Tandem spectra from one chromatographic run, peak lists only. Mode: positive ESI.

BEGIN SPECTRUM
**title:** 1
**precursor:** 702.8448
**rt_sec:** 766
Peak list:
700.5950 Th / 19
699.5554 Th / 10
686.4398 Th / 11
681.6685 Th / 9
680.4617 Th / 8
679.4590 Th / 17
677.4385 Th / 16
575.3719 Th / 9
561.3654 Th / 8
553.8562 Th / 9
515.4060 Th / 8
447.2946 Th / 18
389.2492 Th / 9
387.2433 Th / 20
380.2515 Th / 8
369.2565 Th / 11
365.1338 Th / 100
362.9204 Th / 12
343.2708 Th / 9
337.2741 Th / 9
308.2584 Th / 11
307.2622 Th / 44
291.2195 Th / 12
285.8518 Th / 8
270.0120 Th / 10
226.9521 Th / 41
214.1836 Th / 8
214.1310 Th / 8
195.1440 Th / 11
184.0704 Th / 23
175.1331 Th / 17
157.1177 Th / 22
153.0806 Th / 10
141.1568 Th / 8
133.0976 Th / 9
117.0859 Th / 21
END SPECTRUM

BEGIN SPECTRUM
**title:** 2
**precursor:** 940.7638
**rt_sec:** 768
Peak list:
940.7668 Th / 48
938.8187 Th / 8
938.6782 Th / 7
937.6928 Th / 8
873.7263 Th / 10
784.1925 Th / 7
744.5008 Th / 7
627.4583 Th / 8
597.4359 Th / 7
595.4738 Th / 9
505.3150 Th / 10
497.0234 Th / 7
421.3545 Th / 8
415.3344 Th / 11
395.3647 Th / 7
391.2422 Th / 7
336.2477 Th / 6
327.2889 Th / 10
327.1917 Th / 7
294.9314 Th / 7
289.1727 Th / 9
284.2684 Th / 8
283.2579 Th / 100
271.2614 Th / 21
265.1635 Th / 10
263.1966 Th / 7
233.0890 Th / 7
226.9478 Th / 18
204.1122 Th / 6
203.1726 Th / 7
177.1086 Th / 24
173.1286 Th / 8
161.1291 Th / 7
151.1209 Th / 11
119.0483 Th / 8
95.0846 Th / 10
END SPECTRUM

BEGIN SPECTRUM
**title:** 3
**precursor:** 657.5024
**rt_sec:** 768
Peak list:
657.5013 Th / 25
655.5343 Th / 23
654.5342 Th / 58
653.5330 Th / 19
563.3709 Th / 5
535.5154 Th / 5
471.3806 Th / 5
445.2087 Th / 6
438.2770 Th / 7
421.8383 Th / 5
407.2985 Th / 8
373.2276 Th / 7
367.3477 Th / 7
365.1285 Th / 6
363.2529 Th / 5
361.2266 Th / 7
353.2612 Th / 6
347.2134 Th / 5
345.2104 Th / 19
343.2312 Th / 8
339.1089 Th / 9
333.2123 Th / 6
320.2063 Th / 9
319.2949 Th / 5
317.1687 Th / 100
308.2672 Th / 9
307.2586 Th / 24
287.0870 Th / 8
283.2582 Th / 5
269.2401 Th / 6
262.1901 Th / 6
185.0694 Th / 6
157.1151 Th / 5
153.0877 Th / 6
121.0949 Th / 7
107.0801 Th / 7
END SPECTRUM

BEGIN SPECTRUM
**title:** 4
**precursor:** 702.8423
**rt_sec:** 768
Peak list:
700.6100 Th / 23
700.5529 Th / 14
700.5035 Th / 10
699.5338 Th / 16
699.4954 Th / 10
689.4613 Th / 10
680.4635 Th / 13
621.4141 Th / 21
616.4580 Th / 11
563.3694 Th / 12
561.3496 Th / 14
505.3217 Th / 15
503.3220 Th / 17
446.2676 Th / 12
438.2779 Th / 14
430.9119 Th / 15
391.2612 Th / 11
389.2580 Th / 21
365.1313 Th / 100
337.2764 Th / 22
337.1022 Th / 10
312.1823 Th / 9
309.2716 Th / 13
308.2624 Th / 28
307.2582 Th / 69
251.1830 Th / 10
233.1709 Th / 14
226.9484 Th / 34
215.1408 Th / 18
175.1306 Th / 29
158.9629 Th / 10
157.1187 Th / 31
117.0862 Th / 22
115.0696 Th / 21
108.0799 Th / 10
87.0405 Th / 9
END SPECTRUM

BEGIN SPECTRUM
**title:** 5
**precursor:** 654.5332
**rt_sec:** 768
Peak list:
654.5318 Th / 13
652.4929 Th / 1
651.5511 Th / 5
586.4965 Th / 1
501.4076 Th / 1
499.4089 Th / 2
397.2719 Th / 1
371.2510 Th / 4
345.1932 Th / 1
340.1118 Th / 1
339.1662 Th / 1
339.1098 Th / 7
338.1053 Th / 52
337.1023 Th / 100
318.3199 Th / 1
318.1673 Th / 1
317.1638 Th / 8
308.2615 Th / 2
307.2632 Th / 5
295.1871 Th / 4
283.2582 Th / 2
282.0958 Th / 1
257.2353 Th / 1
256.2306 Th / 2
226.9440 Th / 1
184.1182 Th / 1
183.1003 Th / 4
177.1254 Th / 1
168.1584 Th / 1
155.0858 Th / 1
135.1120 Th / 2
113.1277 Th / 2
111.0810 Th / 1
109.0594 Th / 1
106.9415 Th / 1
105.0642 Th / 1
END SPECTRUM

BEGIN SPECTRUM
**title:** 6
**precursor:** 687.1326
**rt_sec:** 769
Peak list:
687.1353 Th / 52
685.5757 Th / 17
685.5323 Th / 18
685.4324 Th / 100
684.6638 Th / 10
680.4656 Th / 16
679.4639 Th / 42
622.4045 Th / 15
621.4233 Th / 12
617.5093 Th / 12
583.3880 Th / 13
563.3795 Th / 30
545.3713 Th / 10
514.8660 Th / 9
507.3426 Th / 15
506.3362 Th / 13
505.3354 Th / 10
496.3274 Th / 21
467.8134 Th / 10
447.2961 Th / 37
438.2852 Th / 12
410.2596 Th / 9
409.2565 Th / 13
389.2437 Th / 10
383.2470 Th / 13
380.2421 Th / 22
273.1874 Th / 13
262.1944 Th / 10
247.8262 Th / 15
233.1730 Th / 19
204.1534 Th / 10
187.1254 Th / 14
186.1186 Th / 14
175.1297 Th / 33
137.1024 Th / 15
99.0766 Th / 13
END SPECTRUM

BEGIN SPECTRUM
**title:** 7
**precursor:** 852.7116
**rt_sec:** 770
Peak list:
852.7026 Th / 26
850.7003 Th / 20
849.6932 Th / 25
781.5918 Th / 7
720.6398 Th / 6
649.4267 Th / 7
611.5536 Th / 9
567.4285 Th / 7
541.4385 Th / 7
540.4609 Th / 7
539.4374 Th / 19
511.3321 Th / 9
472.3875 Th / 6
447.3075 Th / 8
413.3756 Th / 7
389.2498 Th / 7
387.2986 Th / 8
363.2665 Th / 7
338.0995 Th / 13
337.1035 Th / 25
320.8611 Th / 7
315.2801 Th / 8
284.2720 Th / 21
283.2597 Th / 100
229.1180 Th / 7
203.1415 Th / 8
201.1633 Th / 9
159.1142 Th / 7
158.9574 Th / 6
147.1093 Th / 12
134.0887 Th / 7
128.1382 Th / 6
109.0958 Th / 10
105.0675 Th / 8
85.0963 Th / 10
83.0774 Th / 7
END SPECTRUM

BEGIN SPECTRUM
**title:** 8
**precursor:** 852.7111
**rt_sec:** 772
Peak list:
852.7102 Th / 92
850.6782 Th / 12
849.7076 Th / 13
849.6663 Th / 12
849.6152 Th / 8
848.7126 Th / 8
848.6667 Th / 10
727.4954 Th / 8
714.5553 Th / 8
639.4972 Th / 8
623.5199 Th / 8
595.4548 Th / 8
540.4454 Th / 20
539.4404 Th / 21
526.3715 Th / 8
338.1014 Th / 8
337.1016 Th / 78
309.2673 Th / 8
285.2771 Th / 12
284.2749 Th / 18
284.2582 Th / 15
283.2604 Th / 100
267.1544 Th / 8
265.1994 Th / 7
259.1306 Th / 9
239.2316 Th / 8
239.1465 Th / 9
226.9540 Th / 8
213.1585 Th / 9
183.2034 Th / 8
178.1113 Th / 11
158.9579 Th / 9
157.1124 Th / 8
133.0932 Th / 8
111.0772 Th / 11
85.0886 Th / 7
END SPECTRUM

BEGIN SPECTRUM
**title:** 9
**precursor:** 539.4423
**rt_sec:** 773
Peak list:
539.4481 Th / 27
537.3388 Th / 7
345.1262 Th / 5
284.2964 Th / 4
282.2734 Th / 20
281.2924 Th / 6
228.1433 Th / 22
227.1366 Th / 100
191.0162 Th / 5
158.9611 Th / 7
132.9823 Th / 8
97.0947 Th / 8
90.9714 Th / 13
END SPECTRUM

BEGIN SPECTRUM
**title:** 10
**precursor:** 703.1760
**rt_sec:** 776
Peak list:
701.5171 Th / 15
700.6050 Th / 13
679.4520 Th / 13
661.9415 Th / 9
621.4142 Th / 20
563.3792 Th / 16
561.3627 Th / 11
525.8369 Th / 8
505.3344 Th / 11
496.8360 Th / 7
448.2979 Th / 9
447.2944 Th / 29
438.2886 Th / 7
437.2736 Th / 7
409.7652 Th / 13
409.2626 Th / 7
389.2535 Th / 18
380.2406 Th / 12
367.2917 Th / 8
365.1356 Th / 100
350.2111 Th / 9
349.2496 Th / 8
311.2924 Th / 14
307.2585 Th / 43
294.9396 Th / 7
247.8244 Th / 13
244.1672 Th / 11
233.1714 Th / 25
214.1358 Th / 10
197.1116 Th / 13
176.1324 Th / 14
175.1278 Th / 26
163.0726 Th / 21
157.1211 Th / 11
117.0876 Th / 26
101.0909 Th / 12
END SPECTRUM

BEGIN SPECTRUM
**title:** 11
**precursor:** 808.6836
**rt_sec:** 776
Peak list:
806.6842 Th / 12
806.6302 Th / 14
806.1918 Th / 8
805.6424 Th / 14
804.9274 Th / 8
791.7661 Th / 7
772.4738 Th / 8
737.3757 Th / 7
685.5351 Th / 8
611.4033 Th / 7
600.4960 Th / 10
529.4055 Th / 8
461.2941 Th / 8
460.2930 Th / 9
453.3298 Th / 8
375.2117 Th / 8
369.1999 Th / 8
355.2626 Th / 8
338.1021 Th / 9
337.1102 Th / 9
315.1303 Th / 8
284.2630 Th / 43
283.2621 Th / 100
281.2466 Th / 8
279.2207 Th / 9
277.1385 Th / 8
262.1841 Th / 8
227.2412 Th / 9
216.9192 Th / 9
175.1267 Th / 18
159.1128 Th / 7
151.0677 Th / 9
149.1007 Th / 10
141.0812 Th / 8
123.1132 Th / 8
107.0816 Th / 9
END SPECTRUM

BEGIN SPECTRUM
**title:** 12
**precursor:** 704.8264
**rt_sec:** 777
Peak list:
701.5378 Th / 6
680.4795 Th / 6
679.4630 Th / 13
621.4132 Th / 9
583.3918 Th / 4
564.3947 Th / 4
525.3511 Th / 8
505.3398 Th / 4
496.8287 Th / 4
496.3253 Th / 11
495.3203 Th / 4
467.3035 Th / 5
447.2925 Th / 10
445.2718 Th / 4
439.2917 Th / 4
437.2805 Th / 5
409.2662 Th / 7
389.2484 Th / 5
380.2416 Th / 6
379.2410 Th / 4
366.1472 Th / 8
365.1335 Th / 100
362.9265 Th / 4
302.7186 Th / 4
291.2131 Th / 6
267.1733 Th / 8
255.2341 Th / 5
255.1550 Th / 4
244.1577 Th / 5
233.1710 Th / 19
215.1600 Th / 4
206.1314 Th / 5
175.1280 Th / 16
163.0713 Th / 7
157.1170 Th / 4
117.0866 Th / 10
END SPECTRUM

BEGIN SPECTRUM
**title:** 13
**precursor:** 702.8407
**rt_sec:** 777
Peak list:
700.5640 Th / 24
699.5479 Th / 15
699.4966 Th / 16
680.4620 Th / 20
679.4607 Th / 50
621.4138 Th / 39
564.3743 Th / 14
563.3829 Th / 34
554.3776 Th / 19
505.3350 Th / 35
448.2970 Th / 14
447.2942 Th / 68
438.7809 Th / 14
438.2806 Th / 15
409.7681 Th / 14
409.2707 Th / 28
408.3049 Th / 14
389.2670 Th / 19
380.2430 Th / 14
365.1346 Th / 100
351.2119 Th / 18
331.2118 Th / 17
307.2610 Th / 23
291.2118 Th / 22
273.1869 Th / 20
255.1550 Th / 16
233.1721 Th / 60
215.1381 Th / 22
186.1185 Th / 48
176.1270 Th / 21
175.1276 Th / 79
163.0694 Th / 20
159.1325 Th / 14
157.1171 Th / 37
117.0884 Th / 52
115.0694 Th / 28
END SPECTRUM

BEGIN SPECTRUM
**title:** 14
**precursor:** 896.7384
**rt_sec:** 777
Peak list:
896.7361 Th / 46
894.7303 Th / 7
893.6301 Th / 5
737.5239 Th / 5
677.3499 Th / 6
595.3994 Th / 5
526.3318 Th / 6
511.4208 Th / 6
495.3127 Th / 5
415.3340 Th / 8
399.2436 Th / 6
371.3232 Th / 6
361.1737 Th / 5
358.2840 Th / 5
351.2563 Th / 8
327.1936 Th / 6
309.2301 Th / 5
284.2659 Th / 30
283.3371 Th / 9
283.2632 Th / 100
273.1973 Th / 7
272.2644 Th / 7
265.1642 Th / 5
226.9490 Th / 5
186.1127 Th / 6
183.2089 Th / 12
177.1065 Th / 6
176.1370 Th / 5
175.1312 Th / 10
165.1207 Th / 5
157.1193 Th / 5
137.1310 Th / 5
133.0850 Th / 6
120.0897 Th / 6
119.0817 Th / 6
117.0814 Th / 9
END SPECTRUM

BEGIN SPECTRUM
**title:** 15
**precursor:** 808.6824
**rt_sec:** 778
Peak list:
808.6838 Th / 36
806.6620 Th / 11
806.6042 Th / 11
784.1878 Th / 8
783.8644 Th / 14
686.7872 Th / 9
681.4894 Th / 8
467.2719 Th / 12
437.2636 Th / 8
424.3572 Th / 10
377.3224 Th / 9
371.9269 Th / 9
371.3223 Th / 9
365.1316 Th / 10
338.2155 Th / 10
327.2850 Th / 8
323.3051 Th / 8
310.2852 Th / 15
297.2674 Th / 9
284.2613 Th / 29
283.2616 Th / 100
279.1888 Th / 8
277.2170 Th / 9
243.1704 Th / 9
235.1266 Th / 8
215.0652 Th / 10
207.1440 Th / 9
203.1077 Th / 11
195.1358 Th / 8
177.1050 Th / 7
175.1299 Th / 12
149.1300 Th / 7
133.0851 Th / 16
131.0779 Th / 10
117.0852 Th / 17
113.1283 Th / 8
END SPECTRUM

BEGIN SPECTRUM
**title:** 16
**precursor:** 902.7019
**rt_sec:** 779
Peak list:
902.7029 Th / 100
900.7441 Th / 27
899.6817 Th / 32
898.7446 Th / 12
898.6783 Th / 23
880.9342 Th / 14
843.6052 Th / 13
838.6319 Th / 18
834.8136 Th / 12
737.5013 Th / 12
619.4938 Th / 13
612.2849 Th / 14
591.4416 Th / 16
589.4771 Th / 12
550.4826 Th / 13
519.8404 Th / 13
467.3203 Th / 16
425.8318 Th / 18
397.2729 Th / 14
393.2678 Th / 12
365.1336 Th / 15
363.2040 Th / 15
362.9237 Th / 17
337.1011 Th / 18
287.1955 Th / 14
284.2693 Th / 21
277.1614 Th / 14
235.1605 Th / 16
234.1743 Th / 13
233.1828 Th / 13
232.9012 Th / 16
226.9576 Th / 18
175.1292 Th / 29
158.9605 Th / 13
141.0905 Th / 14
139.1098 Th / 12
END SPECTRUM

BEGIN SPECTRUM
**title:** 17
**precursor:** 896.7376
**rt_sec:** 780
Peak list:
896.7328 Th / 28
894.6998 Th / 5
892.6978 Th / 4
844.0819 Th / 4
838.6477 Th / 5
563.3708 Th / 3
554.3718 Th / 4
524.3448 Th / 4
511.4026 Th / 3
435.2992 Th / 4
389.2421 Th / 6
386.7836 Th / 4
374.2195 Th / 3
370.2415 Th / 4
332.2206 Th / 5
327.2861 Th / 4
311.2905 Th / 3
284.2621 Th / 29
283.2598 Th / 100
244.1706 Th / 3
229.0796 Th / 4
207.1013 Th / 4
195.1436 Th / 6
177.1615 Th / 5
177.1075 Th / 4
175.9516 Th / 3
175.1277 Th / 8
165.9251 Th / 4
141.1568 Th / 3
133.0985 Th / 4
133.0776 Th / 5
124.1159 Th / 5
117.0868 Th / 4
107.0815 Th / 4
100.1091 Th / 3
99.0848 Th / 5
END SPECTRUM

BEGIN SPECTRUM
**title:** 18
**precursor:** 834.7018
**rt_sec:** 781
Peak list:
834.7050 Th / 37
832.7111 Th / 13
831.6785 Th / 21
566.4375 Th / 8
553.3668 Th / 7
552.4222 Th / 6
551.4243 Th / 8
550.4312 Th / 11
549.4241 Th / 22
548.4173 Th / 12
547.4041 Th / 7
493.3266 Th / 6
442.3564 Th / 8
430.9114 Th / 9
422.3641 Th / 7
362.9111 Th / 11
314.2059 Th / 6
312.2952 Th / 13
311.2921 Th / 30
310.2806 Th / 43
309.2782 Th / 100
291.1863 Th / 7
283.2568 Th / 7
273.1422 Th / 8
256.2315 Th / 7
254.2045 Th / 6
239.1416 Th / 7
233.0127 Th / 8
226.9483 Th / 18
197.1265 Th / 6
195.1201 Th / 6
183.2119 Th / 12
181.1122 Th / 8
158.9652 Th / 9
120.9716 Th / 8
87.0397 Th / 8
END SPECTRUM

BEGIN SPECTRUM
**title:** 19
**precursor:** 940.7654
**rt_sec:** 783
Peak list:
940.7574 Th / 41
939.0695 Th / 4
938.6743 Th / 5
937.7341 Th / 8
936.8339 Th / 5
871.6638 Th / 8
744.4852 Th / 6
742.6290 Th / 4
715.4691 Th / 4
707.5687 Th / 4
679.5170 Th / 4
668.3896 Th / 5
627.5013 Th / 4
562.3934 Th / 4
524.3232 Th / 4
511.3563 Th / 4
497.0253 Th / 5
443.3592 Th / 5
415.3268 Th / 4
347.2130 Th / 8
327.2874 Th / 5
312.1204 Th / 4
311.2878 Th / 4
284.2678 Th / 21
283.2592 Th / 100
283.1707 Th / 4
237.1802 Th / 4
226.9435 Th / 4
223.9464 Th / 4
189.1644 Th / 4
163.0824 Th / 4
147.1172 Th / 4
138.0961 Th / 4
137.1280 Th / 5
117.0840 Th / 4
89.0474 Th / 4
END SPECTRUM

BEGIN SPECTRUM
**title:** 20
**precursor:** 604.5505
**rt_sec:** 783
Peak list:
602.5722 Th / 6
602.4706 Th / 12
487.1198 Th / 6
413.3898 Th / 15
395.3649 Th / 16
366.1325 Th / 5
365.1354 Th / 43
365.1080 Th / 11
337.1062 Th / 6
319.1929 Th / 10
309.2728 Th / 7
297.2717 Th / 5
293.1998 Th / 5
291.1954 Th / 12
284.2725 Th / 8
283.2685 Th / 7
283.2409 Th / 5
262.1452 Th / 8
261.1418 Th / 6
256.2317 Th / 21
255.2278 Th / 100
235.2524 Th / 6
233.2265 Th / 6
233.0745 Th / 6
210.2238 Th / 5
209.0698 Th / 15
207.2072 Th / 5
206.1541 Th / 6
204.9150 Th / 7
189.1781 Th / 6
177.1595 Th / 7
148.1142 Th / 8
137.1329 Th / 6
124.0462 Th / 8
109.0230 Th / 8
105.0711 Th / 6
END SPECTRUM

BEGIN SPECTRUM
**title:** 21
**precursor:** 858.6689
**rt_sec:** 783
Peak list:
858.6751 Th / 100
855.7194 Th / 17
855.6320 Th / 12
854.6614 Th / 13
836.2571 Th / 12
789.6072 Th / 13
693.4529 Th / 12
690.4603 Th / 12
619.4006 Th / 12
612.4100 Th / 14
601.9316 Th / 16
580.3943 Th / 13
549.4252 Th / 12
503.3866 Th / 13
496.3326 Th / 19
487.3271 Th / 13
435.8167 Th / 11
371.1960 Th / 12
357.0740 Th / 11
333.1773 Th / 12
321.2024 Th / 12
283.2621 Th / 21
271.2453 Th / 17
262.1155 Th / 12
231.1724 Th / 11
224.1609 Th / 14
218.1789 Th / 17
214.1138 Th / 14
179.1013 Th / 12
173.1274 Th / 12
157.1236 Th / 14
145.1021 Th / 12
125.1270 Th / 12
123.0793 Th / 22
118.0887 Th / 12
115.0669 Th / 25
END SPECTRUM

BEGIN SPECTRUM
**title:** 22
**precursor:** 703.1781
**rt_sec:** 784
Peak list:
701.5278 Th / 14
680.4724 Th / 16
679.4498 Th / 22
622.4260 Th / 10
621.4115 Th / 24
583.3982 Th / 10
563.3792 Th / 22
506.3310 Th / 10
505.3376 Th / 29
503.3118 Th / 15
496.8315 Th / 19
496.3272 Th / 15
467.3061 Th / 25
447.2910 Th / 39
438.2848 Th / 28
425.3067 Th / 12
409.7632 Th / 11
409.2663 Th / 27
389.2511 Th / 43
380.2465 Th / 11
365.1353 Th / 100
313.1946 Th / 13
302.2025 Th / 19
291.2111 Th / 24
244.1638 Th / 32
233.1723 Th / 62
215.1421 Th / 16
206.1395 Th / 10
195.1429 Th / 13
186.1192 Th / 34
175.1302 Th / 77
159.1346 Th / 11
157.1192 Th / 26
117.0868 Th / 79
115.0700 Th / 16
87.0376 Th / 9
END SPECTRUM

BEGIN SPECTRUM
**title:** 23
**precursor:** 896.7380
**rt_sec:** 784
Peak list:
896.7413 Th / 40
894.7000 Th / 4
894.1241 Th / 4
893.7145 Th / 5
893.6756 Th / 4
777.5990 Th / 3
679.5359 Th / 3
668.4374 Th / 3
659.9540 Th / 3
641.9522 Th / 3
639.4653 Th / 3
615.4139 Th / 3
555.4385 Th / 3
455.3474 Th / 3
406.8449 Th / 3
365.1409 Th / 4
327.2931 Th / 5
291.2162 Th / 4
290.1951 Th / 3
285.2698 Th / 3
284.2598 Th / 16
283.2610 Th / 100
226.9464 Th / 7
221.1383 Th / 3
183.2021 Th / 7
177.1077 Th / 5
176.1329 Th / 3
175.1314 Th / 6
163.0694 Th / 3
158.9588 Th / 4
133.0824 Th / 8
125.1308 Th / 3
117.0859 Th / 10
113.1313 Th / 5
108.0853 Th / 3
89.0546 Th / 3
END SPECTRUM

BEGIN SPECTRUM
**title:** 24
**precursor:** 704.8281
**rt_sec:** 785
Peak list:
679.4557 Th / 10
621.4175 Th / 12
619.3954 Th / 4
564.3800 Th / 4
563.3775 Th / 11
505.3391 Th / 10
503.3140 Th / 3
496.8300 Th / 4
496.3260 Th / 5
467.8043 Th / 3
467.3063 Th / 8
465.3427 Th / 4
447.2896 Th / 14
438.7916 Th / 5
438.2872 Th / 12
427.2945 Th / 3
409.2637 Th / 7
389.2507 Th / 10
380.2401 Th / 8
366.1380 Th / 10
365.1335 Th / 100
362.9290 Th / 3
351.2223 Th / 6
302.2085 Th / 5
291.2119 Th / 9
273.1824 Th / 7
244.1617 Th / 8
233.1711 Th / 13
215.1428 Th / 6
197.1119 Th / 4
186.1195 Th / 14
175.1286 Th / 10
157.1167 Th / 7
117.0876 Th / 14
115.0703 Th / 3
99.0759 Th / 6
END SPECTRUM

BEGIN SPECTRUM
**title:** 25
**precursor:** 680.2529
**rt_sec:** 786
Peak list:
367.1369 Th / 4
366.1371 Th / 21
365.1334 Th / 100
338.1044 Th / 8
337.1020 Th / 44
243.0947 Th / 1
END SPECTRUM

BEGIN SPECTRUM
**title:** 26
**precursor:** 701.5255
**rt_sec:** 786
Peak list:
680.4619 Th / 15
679.4593 Th / 43
622.4236 Th / 15
621.4182 Th / 49
616.4652 Th / 14
563.3747 Th / 68
554.8611 Th / 14
505.3352 Th / 52
496.8271 Th / 16
496.3301 Th / 20
467.3144 Th / 32
447.2891 Th / 58
438.2846 Th / 21
425.3029 Th / 15
389.2473 Th / 45
380.2462 Th / 17
367.2682 Th / 14
349.2583 Th / 28
337.2699 Th / 31
331.2037 Th / 25
313.1980 Th / 17
307.2595 Th / 17
302.2010 Th / 15
291.2149 Th / 27
273.1813 Th / 21
244.1628 Th / 29
234.1772 Th / 21
233.1708 Th / 100
226.9502 Th / 18
215.1436 Th / 30
195.1455 Th / 20
186.1217 Th / 45
175.1308 Th / 72
157.1177 Th / 41
117.0868 Th / 85
115.0741 Th / 19
END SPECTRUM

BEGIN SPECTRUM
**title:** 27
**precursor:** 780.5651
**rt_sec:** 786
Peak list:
778.5488 Th / 16
777.5810 Th / 15
737.5019 Th / 29
679.4461 Th / 23
661.4369 Th / 14
621.4006 Th / 14
563.3674 Th / 20
554.8702 Th / 18
514.3615 Th / 31
505.3326 Th / 32
503.3164 Th / 13
500.3755 Th / 17
467.3076 Th / 29
464.8260 Th / 19
447.2936 Th / 33
438.2916 Th / 17
425.3252 Th / 15
407.2976 Th / 16
389.2509 Th / 15
387.2225 Th / 14
351.2201 Th / 20
349.2499 Th / 21
335.2099 Th / 13
291.2125 Th / 27
283.2600 Th / 21
273.1820 Th / 26
264.1791 Th / 20
244.1637 Th / 32
233.1729 Th / 100
215.1531 Th / 33
186.1158 Th / 33
175.1284 Th / 86
157.1181 Th / 56
137.1010 Th / 17
117.0885 Th / 40
115.0710 Th / 30
END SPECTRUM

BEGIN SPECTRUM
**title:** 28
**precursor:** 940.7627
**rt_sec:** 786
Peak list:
940.7661 Th / 45
938.9650 Th / 4
937.7449 Th / 5
872.6683 Th / 5
825.5605 Th / 5
624.5296 Th / 4
547.4189 Th / 5
515.5411 Th / 5
499.9077 Th / 6
498.9188 Th / 5
494.3844 Th / 5
461.2763 Th / 5
444.3539 Th / 6
430.9198 Th / 8
402.3147 Th / 4
363.9266 Th / 5
338.1034 Th / 6
301.2687 Th / 6
285.8050 Th / 4
284.2646 Th / 29
283.3062 Th / 4
283.2602 Th / 100
271.2572 Th / 5
245.1367 Th / 5
243.1435 Th / 4
227.2271 Th / 4
226.9515 Th / 7
199.1456 Th / 4
177.1057 Th / 6
165.0855 Th / 5
158.9475 Th / 5
148.1232 Th / 5
135.1152 Th / 8
135.0980 Th / 5
117.0847 Th / 11
93.0666 Th / 5
END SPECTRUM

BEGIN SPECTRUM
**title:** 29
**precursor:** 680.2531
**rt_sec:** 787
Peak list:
367.1405 Th / 3
366.1380 Th / 23
365.1342 Th / 100
338.1072 Th / 8
337.1021 Th / 44
243.0954 Th / 1
END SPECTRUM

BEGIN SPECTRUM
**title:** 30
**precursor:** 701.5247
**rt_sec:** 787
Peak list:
698.5455 Th / 14
680.4658 Th / 15
679.4624 Th / 34
621.4189 Th / 38
563.3766 Th / 37
506.3421 Th / 24
505.3372 Th / 36
496.3312 Th / 21
467.3011 Th / 26
447.2921 Th / 76
438.2867 Th / 20
429.2805 Th / 13
409.2646 Th / 24
407.2945 Th / 15
389.2530 Th / 47
371.2437 Th / 14
364.2647 Th / 23
349.2522 Th / 18
338.2752 Th / 13
337.2699 Th / 31
331.2105 Th / 22
313.1965 Th / 20
302.2047 Th / 13
291.2137 Th / 49
244.1641 Th / 17
233.1703 Th / 50
226.9476 Th / 22
215.1456 Th / 28
206.1410 Th / 14
197.1113 Th / 13
184.0704 Th / 16
175.1302 Th / 100
166.1217 Th / 16
157.1186 Th / 36
117.0863 Th / 70
115.0710 Th / 43
END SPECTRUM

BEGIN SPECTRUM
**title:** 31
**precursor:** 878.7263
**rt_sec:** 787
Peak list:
878.7269 Th / 57
876.6989 Th / 7
875.7220 Th / 16
853.5745 Th / 6
795.5189 Th / 8
744.5176 Th / 13
729.0070 Th / 7
715.5516 Th / 6
679.4742 Th / 9
623.4975 Th / 7
604.8998 Th / 5
563.5339 Th / 6
563.3806 Th / 5
539.4177 Th / 6
527.3561 Th / 6
521.3942 Th / 7
488.3958 Th / 5
447.2950 Th / 6
445.8677 Th / 6
353.3002 Th / 9
353.2505 Th / 5
337.0998 Th / 15
315.2933 Th / 5
315.1530 Th / 6
310.2822 Th / 18
309.2758 Th / 100
298.9700 Th / 5
275.1681 Th / 5
273.1822 Th / 14
271.2576 Th / 10
233.1667 Th / 8
221.1339 Th / 7
195.1438 Th / 6
135.1127 Th / 5
133.0793 Th / 9
117.0895 Th / 9
END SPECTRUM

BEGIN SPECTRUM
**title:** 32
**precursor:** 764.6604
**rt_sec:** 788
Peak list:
764.6558 Th / 13
762.6472 Th / 8
761.5942 Th / 13
761.5551 Th / 12
749.5169 Th / 7
690.5361 Th / 9
664.6219 Th / 7
621.3810 Th / 8
506.3617 Th / 7
496.8335 Th / 9
493.3252 Th / 10
455.3104 Th / 9
447.3183 Th / 8
446.2431 Th / 12
438.2777 Th / 10
436.1886 Th / 7
367.3372 Th / 11
365.1930 Th / 7
327.1981 Th / 9
320.1931 Th / 10
292.2131 Th / 8
284.2662 Th / 24
283.2605 Th / 100
263.1601 Th / 7
251.0886 Th / 7
233.1788 Th / 8
226.9466 Th / 14
218.9210 Th / 8
203.1786 Th / 11
202.9730 Th / 8
184.0925 Th / 9
149.1269 Th / 8
135.1095 Th / 8
133.0823 Th / 9
117.1251 Th / 8
90.9692 Th / 10
END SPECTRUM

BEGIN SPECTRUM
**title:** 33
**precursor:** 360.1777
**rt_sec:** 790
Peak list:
318.1621 Th / 2
268.2967 Th / 2
266.1008 Th / 3
172.0472 Th / 2
171.0109 Th / 2
164.0734 Th / 6
163.0706 Th / 51
111.0396 Th / 3
107.0855 Th / 2
106.0321 Th / 15
105.0289 Th / 100
90.9665 Th / 2
END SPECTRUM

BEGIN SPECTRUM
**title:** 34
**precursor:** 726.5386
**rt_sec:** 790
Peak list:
726.5280 Th / 10
723.5782 Th / 12
723.5127 Th / 7
706.8042 Th / 18
706.4766 Th / 40
706.1444 Th / 12
680.4592 Th / 14
667.4781 Th / 16
666.4788 Th / 9
586.5263 Th / 20
585.5265 Th / 32
560.5124 Th / 7
412.3603 Th / 11
410.1618 Th / 7
408.7661 Th / 8
397.3500 Th / 7
397.2643 Th / 7
390.2774 Th / 14
380.7428 Th / 8
366.1318 Th / 9
364.2605 Th / 17
363.2834 Th / 21
362.2745 Th / 8
361.2697 Th / 20
339.2897 Th / 19
338.2723 Th / 17
337.2703 Th / 100
337.1005 Th / 13
333.1962 Th / 7
260.0817 Th / 7
226.9510 Th / 9
175.1407 Th / 9
146.9781 Th / 10
137.1250 Th / 14
135.1078 Th / 10
123.1102 Th / 11
END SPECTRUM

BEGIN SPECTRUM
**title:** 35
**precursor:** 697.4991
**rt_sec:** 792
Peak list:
694.5760 Th / 10
679.4660 Th / 8
637.9307 Th / 6
621.4258 Th / 6
559.5051 Th / 22
523.3694 Th / 6
509.4650 Th / 7
447.2831 Th / 6
445.2201 Th / 6
406.0511 Th / 6
389.2499 Th / 9
382.1881 Th / 7
381.0990 Th / 6
364.2614 Th / 22
357.1473 Th / 6
349.2451 Th / 10
340.2314 Th / 6
338.2749 Th / 23
337.2701 Th / 100
337.1048 Th / 6
327.2489 Th / 6
308.2630 Th / 7
308.2389 Th / 7
291.2124 Th / 11
279.2620 Th / 6
233.1725 Th / 12
226.9457 Th / 10
224.1620 Th / 9
216.9217 Th / 6
203.1196 Th / 6
175.1312 Th / 14
147.0723 Th / 6
117.0867 Th / 21
109.0968 Th / 6
108.0835 Th / 13
81.0642 Th / 6
END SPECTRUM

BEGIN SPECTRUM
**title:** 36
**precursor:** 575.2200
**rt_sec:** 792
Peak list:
573.3846 Th / 6
573.2792 Th / 3
572.4220 Th / 4
448.2854 Th / 3
387.1691 Th / 5
367.1320 Th / 4
366.1352 Th / 13
365.1366 Th / 57
364.2746 Th / 4
339.0667 Th / 4
338.1035 Th / 22
337.1013 Th / 100
263.9743 Th / 4
262.1146 Th / 7
261.1050 Th / 65
259.1194 Th / 3
259.0885 Th / 5
252.8743 Th / 7
243.0944 Th / 5
219.1539 Th / 4
219.0305 Th / 4
209.1410 Th / 5
176.1386 Th / 6
175.0334 Th / 4
165.9204 Th / 4
159.9629 Th / 4
158.9605 Th / 5
133.0973 Th / 5
107.9603 Th / 4
END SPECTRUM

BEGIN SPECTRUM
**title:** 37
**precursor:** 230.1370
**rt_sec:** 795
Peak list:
230.1378 Th / 56
213.1194 Th / 12
191.1434 Th / 5
190.0885 Th / 8
189.1146 Th / 10
185.0849 Th / 8
184.0793 Th / 5
181.0628 Th / 6
176.1169 Th / 5
174.1068 Th / 12
172.0845 Th / 37
171.0887 Th / 12
170.0673 Th / 11
161.0886 Th / 8
159.0622 Th / 6
156.0625 Th / 7
155.0574 Th / 5
149.1140 Th / 9
149.0735 Th / 44
148.0821 Th / 35
147.0863 Th / 14
145.0735 Th / 5
140.0554 Th / 6
134.0685 Th / 8
133.0618 Th / 9
131.0590 Th / 12
125.0697 Th / 8
124.0821 Th / 100
121.0850 Th / 6
121.0689 Th / 8
108.0617 Th / 9
107.0866 Th / 8
107.0541 Th / 65
91.0492 Th / 9
83.0533 Th / 5
80.0421 Th / 5
END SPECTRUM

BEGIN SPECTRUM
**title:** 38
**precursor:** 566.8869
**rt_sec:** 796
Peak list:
513.2015 Th / 6
504.8830 Th / 4
501.9851 Th / 5
498.8216 Th / 8
495.9353 Th / 5
455.2745 Th / 5
430.9010 Th / 8
365.1415 Th / 8
362.9315 Th / 8
358.8507 Th / 7
338.1033 Th / 9
337.1027 Th / 21
325.1961 Th / 5
306.8665 Th / 7
300.9069 Th / 6
262.2480 Th / 7
254.0979 Th / 5
253.0934 Th / 7
251.1274 Th / 4
234.0677 Th / 5
228.0672 Th / 9
227.9548 Th / 9
227.1511 Th / 5
226.9464 Th / 100
159.9637 Th / 5
158.9919 Th / 6
158.9605 Th / 70
90.9724 Th / 22
END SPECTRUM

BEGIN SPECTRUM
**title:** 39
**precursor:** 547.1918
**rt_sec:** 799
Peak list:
486.2408 Th / 3
410.8833 Th / 2
406.7876 Th / 2
396.4259 Th / 2
389.8408 Th / 2
387.2797 Th / 3
365.8312 Th / 2
339.1031 Th / 3
338.1055 Th / 35
337.1034 Th / 100
337.0556 Th / 3
336.1040 Th / 2
305.1389 Th / 3
285.0980 Th / 2
248.9436 Th / 3
243.9439 Th / 2
240.8909 Th / 3
234.1152 Th / 3
234.0741 Th / 3
233.0765 Th / 17
230.9276 Th / 3
204.9724 Th / 3
END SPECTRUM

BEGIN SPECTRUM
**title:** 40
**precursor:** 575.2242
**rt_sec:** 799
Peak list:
487.7832 Th / 3
442.8270 Th / 5
375.1890 Th / 5
366.1386 Th / 23
365.1344 Th / 96
357.1499 Th / 3
340.1147 Th / 4
338.1030 Th / 19
337.1003 Th / 100
331.9443 Th / 3
315.1389 Th / 4
306.8941 Th / 4
302.8784 Th / 3
263.1405 Th / 4
262.1082 Th / 12
261.1068 Th / 44
258.1276 Th / 4
243.0906 Th / 4
238.8988 Th / 3
233.0772 Th / 3
226.9520 Th / 5
164.9195 Th / 7
158.9456 Th / 3
90.9615 Th / 5
END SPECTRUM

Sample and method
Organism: Homo sapiens
Instrument: maXis
Study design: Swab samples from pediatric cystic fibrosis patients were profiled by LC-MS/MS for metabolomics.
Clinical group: pediatric cystic fibrosis
Method: maXis LC-MS/MS
Project: Pediatric CF samples
Accession: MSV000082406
